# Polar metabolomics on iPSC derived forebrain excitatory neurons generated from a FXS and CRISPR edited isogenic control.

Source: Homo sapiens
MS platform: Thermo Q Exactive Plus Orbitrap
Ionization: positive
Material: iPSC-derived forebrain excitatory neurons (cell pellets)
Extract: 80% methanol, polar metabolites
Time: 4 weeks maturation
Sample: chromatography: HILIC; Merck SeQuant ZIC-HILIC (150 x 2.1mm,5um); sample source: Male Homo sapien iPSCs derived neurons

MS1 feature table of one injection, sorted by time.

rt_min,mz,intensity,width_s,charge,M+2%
5.43,163.054,4.4e4,9,-,-
5.43,184.181,4.3e4,23,-,-
5.43,213.066,4.2e4,10,-,-
5.46,228.098,1.0e5,13,-,-
5.46,319.054,8.3e4,12,-,-
5.46,428.275,7.1e4,28,-,-
5.46,370.233,6.2e4,9,-,-
5.46,404.032,5.7e4,9,-,-
5.46,185.071,5.1e4,9,-,-
5.48,132.107,1.0e5,7,-,-
5.48,213.160,8.8e4,181,-,-
5.48,353.207,6.3e4,43,-,-
5.48,169.142,4.0e4,22,-,-
5.48,163.075,4.0e4,17,-,-
5.50,368.047,1.0e5,6,-,-
5.50,168.149,9.4e4,27,-,-
5.50,181.108,9.2e4,12,-,-
5.50,103.087,7.9e4,30,-,-
5.50,102.067,7.5e4,9,-,-
5.50,133.076,6.1e4,185,-,-
5.53,472.176,3.5e5,7,-,-
5.53,125.107,2.4e5,202,-,-
5.53,137.082,2.3e5,42,-,-
5.53,168.077,1.5e5,24,-,-
5.53,118.091,1.5e5,23,-,-
5.53,138.055,1.3e5,161,-,-
5.53,89.071,9.5e4,14,-,-
5.53,175.108,8.9e4,12,-,-
5.53,124.041,7.8e4,7,-,-
5.53,146.060,7.6e4,13,-,-
5.55,154.097,2.9e5,27,-,-
5.55,521.169,2.6e5,9,-,-
5.55,267.134,1.4e5,19,-,-
5.58,87.056,1.8e5,145,-,-
5.58,82.052,1.8e5,4,-,-
5.58,126.103,1.2e5,184,-,-
5.58,114.055,1.2e5,48,-,-
5.58,210.112,1.2e5,19,-,-
5.58,123.092,8.8e4,187,-,-
5.60,342.169,2.8e5,29,-,-
5.60,197.995,1.9e5,6,-,-
5.60,129.139,1.5e5,29,-,-
5.60,193.108,1.2e5,9,-,-
5.62,138.066,2.8e5,20,-,-
5.62,198.066,2.5e5,17,-,-
5.62,70.066,2.5e5,68,-,-
5.62,82.052,2.3e5,20,-,-
5.62,146.081,1.6e5,19,-,-
5.65,134.071,3.6e5,20,-,-
5.65,771.221,2.3e5,20,-,-
5.67,111.069,3.5e5,11,-,-
5.67,312.195,1.7e5,14,-,-
5.67,119.086,1.5e5,143,-,-
5.67,153.089,1.4e5,10,-,-
5.67,94.052,1.3e5,9,-,-
5.69,239.144,3.9e5,14,-,-
5.69,216.087,3.2e5,17,-,-
5.69,734.275,2.5e5,14,-,-
5.69,409.211,1.9e5,27,-,-
5.69,115.076,1.7e5,23,-,-
5.72,535.120,4.1e5,21,-,-
5.72,953.400,3.5e5,13,-,-
5.72,81.045,3.2e5,17,-,-
5.72,128.090,1.0e5,33,-,-
5.72,81.920,1.0e5,20,-,-
5.74,515.160,2.7e5,19,-,-
5.74,221.095,2.6e5,9,-,-
5.74,198.055,2.4e5,10,-,-
5.74,201.094,2.2e5,19,-,-
5.74,499.169,1.6e5,17,-,-
5.74,213.094,1.6e5,36,-,-
5.77,152.037,2.3e5,17,-,-
5.77,615.228,1.4e5,16,-,-
5.77,772.221,1.1e5,14,-,-
5.79,144.102,4.2e5,43,-,-
5.79,80.050,3.5e5,21,-,-
5.79,87.093,2.5e5,16,-,-
5.79,79.042,2.3e5,21,-,-
5.79,157.134,1.6e5,31,-,-
5.79,122.097,9.9e4,59,-,-
5.81,239.082,4.2e5,9,-,-
5.81,534.123,4.1e5,24,-,-
5.81,173.128,3.7e5,19,-,-
5.81,99.091,3.3e5,11,-,-
5.81,238.986,3.2e5,16,-,-
5.81,299.043,2.3e5,14,-,-
5.81,239.227,2.0e5,19,-,-
5.81,977.381,1.6e5,17,-,-
5.81,169.072,1.3e5,11,-,-
5.81,452.189,1.3e5,27,-,-
5.86,239.223,2.1e5,7,-,-
5.86,70.066,1.6e5,7,-,-
5.86,132.112,1.2e5,10,-,-
5.86,127.073,9.0e4,11,-,-
5.86,148.116,7.8e4,16,-,-
5.88,753.250,4.3e5,13,1,-
5.88,182.085,2.9e5,34,-,-
5.88,222.116,2.6e5,21,-,-
5.88,155.118,2.1e5,32,-,-
5.88,279.059,2.0e5,14,-,-
5.88,223.075,1.1e5,20,-,-
5.91,327.206,2.4e5,34,-,-
5.91,235.075,2.0e5,20,-,-
5.91,238.989,1.6e5,4,-,-
5.91,237.091,1.5e5,13,-,-
5.91,370.233,1.5e5,20,-,-
5.91,127.123,1.4e5,46,-,-
5.91,134.035,1.3e5,16,-,-
5.91,89.071,1.1e5,13,-,-
5.91,200.164,9.7e4,14,-,-
5.91,760.583,9.5e4,14,-,-
5.91,775.233,8.7e4,7,-,-
5.91,129.139,8.4e4,33,-,-
5.91,123.092,8.4e4,16,-,-
5.93,710.274,3.4e5,10,1,-
5.93,248.149,2.3e5,17,-,-
5.93,781.248,1.7e5,9,-,-
5.93,120.066,1.3e5,22,-,-
5.93,354.169,1.1e5,6,-,-
5.93,96.064,5.8e4,45,-,-
5.96,521.169,3.3e5,11,-,-
5.96,302.114,2.6e5,10,-,-
5.96,388.157,2.4e5,11,-,-
5.96,734.569,1.4e5,19,1,-
5.96,212.084,1.4e5,6,-,-
5.96,141.102,1.2e5,55,-,-
5.96,158.118,1.0e5,35,-,-
5.96,168.077,9.8e4,51,-,-
5.96,212.128,7.7e4,48,-,-
5.96,188.064,7.2e4,16,-,-
5.96,143.073,7.2e4,13,-,-
5.96,166.053,5.8e4,13,-,-
5.96,72.045,5.7e4,19,-,-
5.98,118.065,4.1e5,19,-,-
5.98,126.066,1.7e5,56,-,-
5.98,135.028,1.2e5,11,-,-
5.98,164.093,8.9e4,39,-,-
5.98,130.050,8.4e4,35,-,-
6.00,144.081,3.5e5,16,1,-
6.00,132.081,2.8e5,16,-,-
6.00,170.060,1.8e5,16,-,-
6.00,102.055,1.6e5,17,-,-
6.00,151.098,1.6e5,42,-,-
6.00,543.150,1.3e5,12,-,-
6.00,87.027,1.0e5,14,-,-
6.00,175.098,9.0e4,39,-,-
6.00,206.094,5.8e4,17,-,-
6.03,494.158,1.5e5,10,-,-
6.03,212.105,1.2e5,12,-,-
6.03,155.093,5.5e4,45,-,-
6.03,176.066,5.3e4,14,-,-
6.03,155.054,5.3e4,7,-,-
6.03,323.062,3.8e4,13,-,-
6.05,249.061,2.9e5,14,-,-
6.05,144.066,2.1e5,29,-,-
6.05,227.079,1.5e5,10,-,-
6.05,205.087,7.1e4,13,-,-
6.05,244.098,4.9e4,9,-,-
6.08,440.094,1.8e5,20,-,-
6.08,164.082,7.1e4,59,-,-
6.08,240.142,6.7e4,43,-,-
6.08,124.041,5.7e4,14,-,-
6.08,191.081,5.1e4,23,-,-
6.08,84.056,4.7e4,38,-,-
6.08,140.107,4.4e4,10,-,-
6.10,190.107,4.3e5,62,-,-
6.10,155.154,3.9e5,6,-,-
6.10,220.118,3.7e5,10,-,-
6.10,86.094,2.1e5,9,-,-
6.10,284.207,2.0e5,9,-,-
6.10,143.118,1.9e5,6,-,-
6.10,158.986,1.8e5,6,-,-
6.10,148.097,1.8e5,102,-,-
6.10,157.988,1.8e5,6,-,-
6.10,114.066,1.8e5,49,-,-
6.10,118.082,1.8e5,13,-,-
6.10,168.150,1.7e5,30,-,-
6.10,118.091,1.5e5,13,-,-
6.10,134.118,1.5e5,25,-,-
6.10,213.123,1.5e5,59,-,-
6.10,146.081,1.4e5,56,-,-
6.10,114.128,1.4e5,19,-,-
6.10,213.160,1.3e5,16,-,-
6.10,139.988,1.2e5,9,-,-
6.10,169.134,1.2e5,29,-,-
6.10,146.118,1.2e5,26,-,-
6.10,116.107,1.1e5,9,-,-
6.10,175.087,1.1e5,30,-,-
6.10,203.223,9.9e4,54,-,-
6.10,185.128,9.6e4,6,-,-
6.10,103.087,8.9e4,29,-,-
6.10,196.133,8.8e4,9,-,-
6.10,155.081,8.6e4,48,-,-
6.10,115.964,8.5e4,17,-,-
6.10,223.154,8.2e4,28,-,-
6.10,97.040,8.1e4,49,-,-
6.10,83.086,8.0e4,12,-,-
6.10,221.092,7.8e4,13,-,-
6.10,428.275,7.1e4,42,-,-
6.10,284.197,7.1e4,46,-,-
6.10,240.170,6.4e4,10,-,-
6.10,141.077,5.5e4,22,-,-
6.10,109.101,5.5e4,39,-,-
6.10,191.093,5.4e4,46,-,-
6.10,187.144,5.4e4,20,-,-
6.10,175.144,5.3e4,16,-,-
6.10,183.149,5.0e4,22,-,-
6.10,167.118,5.0e4,43,-,-
6.10,142.123,4.6e4,35,-,-
6.10,172.170,4.4e4,35,-,-
6.10,153.066,4.3e4,43,-,-
6.10,108.056,4.2e4,28,-,-
6.10,152.107,4.2e4,29,-,-
6.10,134.081,4.0e4,9,-,-
6.12,129.066,1.2e5,43,-,-
6.12,172.133,6.8e4,48,-,-
6.12,123.067,6.8e4,25,-,-
6.12,222.098,4.0e4,26,-,-
6.12,104.104,3.6e4,19,-,-
6.12,261.030,3.5e4,16,-,-
6.15,86.061,4.4e5,39,-,-
6.15,462.076,8.9e4,17,-,-
6.15,261.121,7.3e4,46,-,-
6.15,100.051,6.2e4,49,-,-
6.15,192.102,4.0e4,19,-,-
6.15,199.108,3.2e4,12,-,-
6.17,125.071,4.5e5,42,-,-
6.17,157.076,2.1e5,23,-,-
6.17,216.066,1.6e5,62,-,-
6.17,183.092,1.5e5,23,-,-
6.17,122.081,9.4e4,42,-,-
6.17,186.076,6.6e4,16,-,-
6.17,100.040,6.4e4,42,-,-
6.17,165.102,6.4e4,43,-,-
6.17,178.098,5.7e4,22,-,-
6.17,193.108,5.7e4,46,-,-
6.17,192.024,5.5e4,12,-,-
6.17,177.113,5.2e4,41,-,-
6.17,163.087,4.4e4,17,-,-
6.17,162.103,3.6e4,13,-,-
6.20,117.103,2.3e5,23,-,-
6.20,133.076,7.6e4,51,-,-
6.20,185.092,3.9e4,20,-,-
6.20,108.064,3.7e4,30,-,-
6.20,206.129,3.2e4,15,-,-
6.22,139.018,3.7e5,58,-,-
6.22,169.076,2.7e5,26,-,-
6.22,188.092,2.3e5,16,-,-
6.22,163.098,1.4e5,62,-,-
6.22,121.076,1.1e5,45,-,-
6.22,207.101,9.5e4,19,-,-
6.22,266.075,7.2e4,13,-,-
6.22,140.054,7.0e4,17,-,-
6.22,199.086,6.8e4,22,-,-
6.22,121.040,6.2e4,20,-,-
6.22,250.093,4.5e4,41,-,-
6.22,108.069,4.2e4,33,-,-
6.22,174.112,3.4e4,13,-,-
6.24,173.071,1.2e5,29,-,-
6.24,149.082,1.2e5,54,-,-
6.24,135.092,9.1e4,36,-,-
6.24,145.076,8.6e4,30,-,-
6.24,185.071,7.0e4,26,-,-
6.24,112.112,4.8e4,26,-,-
6.24,71.061,4.8e4,19,-,-
6.24,244.079,3.7e4,12,-,-
6.24,106.065,3.5e4,16,-,-
6.27,112.051,1.9e5,22,-,-
6.27,405.199,1.0e5,28,-,-
6.27,176.092,7.5e4,33,-,-
6.27,393.297,5.7e4,23,-,-
6.27,272.185,4.1e4,16,-,-
6.27,316.188,4.0e4,16,-,-
6.27,164.107,3.4e4,15,-,-
6.29,113.071,3.7e5,64,-,-
6.29,222.112,8.8e4,33,-,-
6.29,124.041,6.1e4,12,-,-
6.29,181.108,5.0e4,30,-,-
6.29,120.972,3.7e4,12,-,-
6.32,212.033,9.2e4,23,-,-
6.32,168.113,7.1e4,42,-,-
6.32,178.108,4.9e4,23,-,-
6.32,194.103,4.5e4,20,-,-
6.32,137.059,4.3e4,23,-,-
6.32,102.067,3.6e4,10,-,-
6.32,164.070,3.4e4,12,-,-
6.32,145.986,2.5e4,12,-,-
6.34,111.056,3.6e5,55,-,-
6.34,193.118,2.5e5,15,-,-
6.34,231.097,2.2e5,17,-,-
6.34,87.056,1.2e5,48,-,-
6.34,144.927,1.0e5,26,-,-
6.34,166.975,7.7e4,17,-,-
6.34,160.060,7.6e4,16,-,-
6.34,202.922,6.8e4,17,-,-
6.34,75.056,5.9e4,48,-,-
6.34,136.950,4.4e4,13,-,-
6.34,208.170,4.3e4,20,-,-
6.34,168.946,4.3e4,15,-,-
6.34,165.113,3.5e4,15,-,-
6.34,203.184,3.4e4,17,-,-
6.34,177.139,3.3e4,22,-,-
6.34,179.154,3.0e4,13,-,-
6.37,162.112,3.0e5,19,-,-
6.37,138.103,9.0e4,46,-,-
6.37,141.051,8.1e4,30,-,-
6.37,234.918,6.9e4,16,-,-
6.37,137.984,6.6e4,25,-,-
6.37,124.076,6.5e4,41,-,-
6.37,186.944,6.2e4,16,-,-
6.37,135.067,4.4e4,22,-,-
6.37,116.090,4.1e4,12,-,-
6.37,291.069,4.0e4,13,-,-
6.37,197.103,3.4e4,13,-,-
6.37,274.910,3.1e4,9,-,-
6.39,141.066,1.6e5,65,-,-
6.39,279.159,1.1e5,56,-,-
6.39,282.119,1.1e5,17,-,-
6.39,150.103,8.4e4,52,-,-
6.39,228.086,7.4e4,36,-,-
6.39,122.006,5.4e4,20,-,-
6.39,96.958,4.9e4,19,-,-
6.39,162.929,4.2e4,13,-,-
6.39,296.051,4.2e4,9,-,-
6.39,82.014,4.0e4,23,-,-
6.39,170.081,3.7e4,13,-,-
6.39,178.086,3.5e4,12,-,-
6.41,81.045,3.7e5,30,-,-
6.41,115.123,3.2e5,33,-,-
6.41,166.107,6.7e4,17,-,-
6.44,241.154,1.5e5,59,-,-
6.44,187.108,8.7e4,45,-,-
6.44,164.930,5.9e4,35,-,-
6.44,165.077,4.8e4,45,-,-
6.44,215.158,4.0e4,32,-,-
6.44,245.136,3.6e4,17,-,-
6.46,152.057,1.6e5,15,-,-
6.46,220.040,1.4e5,19,-,-
6.46,147.076,1.3e5,16,-,-
6.46,220.133,1.2e5,53,-,-
6.46,221.074,9.0e4,23,-,-
6.46,198.124,6.1e4,51,-,-
6.46,149.096,3.7e4,13,-,-
6.46,163.075,3.7e4,12,-,-
6.49,142.098,7.8e4,33,-,-
6.49,319.109,5.1e4,7,-,-
6.49,244.079,5.0e4,19,-,-
6.49,225.123,3.1e4,25,-,-
6.51,125.071,3.4e5,22,-,-
6.51,125.082,1.4e5,56,-,-
6.51,174.039,1.4e5,15,-,-
6.51,160.097,6.0e4,48,-,-
6.51,291.123,5.2e4,17,-,-
6.51,520.508,4.5e4,10,-,-
6.51,190.144,4.4e4,12,-,-
6.51,144.993,3.2e4,10,-,-
6.51,206.067,2.9e4,17,-,-
6.54,225.131,3.3e5,240,-,-
6.54,122.071,2.7e5,45,-,-
6.54,214.099,1.5e5,27,-,-
6.54,212.106,1.4e5,17,-,-
6.54,150.077,1.2e5,35,-,-
6.54,202.043,1.1e5,19,-,-
6.54,154.053,1.0e5,17,-,-
6.54,189.123,1.0e5,20,-,-
6.54,134.081,9.6e4,22,-,-
6.54,105.074,9.1e4,48,-,-
6.54,89.108,8.1e4,38,-,-
6.54,227.102,6.2e4,17,-,-
6.54,158.081,6.1e4,28,-,-
6.54,128.107,5.6e4,35,-,-
6.54,150.128,5.5e4,36,-,-
6.54,196.080,5.5e4,16,-,-
6.54,153.077,5.2e4,42,-,-
6.54,272.186,4.4e4,13,-,-
6.54,335.157,4.2e4,29,-,-
6.54,149.060,3.9e4,10,-,-
6.54,254.138,3.0e4,10,-,-
6.56,212.103,1.4e5,16,-,-
6.56,212.087,9.8e4,28,-,-
6.56,245.161,7.7e4,13,-,-
6.56,156.102,5.6e4,29,-,-
6.56,423.182,4.8e4,9,-,-
6.56,163.133,4.7e4,43,-,-
6.56,283.165,4.5e4,19,-,-
6.56,144.138,4.2e4,22,-,-
6.56,199.108,4.1e4,12,-,-
6.56,178.035,3.2e4,16,-,-
6.58,356.218,1.8e5,13,-,-
6.58,298.161,1.5e5,13,-,-
6.58,301.111,1.4e5,14,-,-
6.58,336.120,1.4e5,14,-,-
6.58,374.213,1.2e5,10,-,-
6.58,320.143,1.1e5,14,-,-
6.58,161.096,1.1e5,51,-,-
6.58,118.102,9.8e4,4,-,-
6.58,237.052,9.6e4,19,-,-
6.58,126.092,8.2e4,16,-,-
6.58,261.144,7.6e4,20,-,-
6.58,278.123,6.0e4,13,-,-
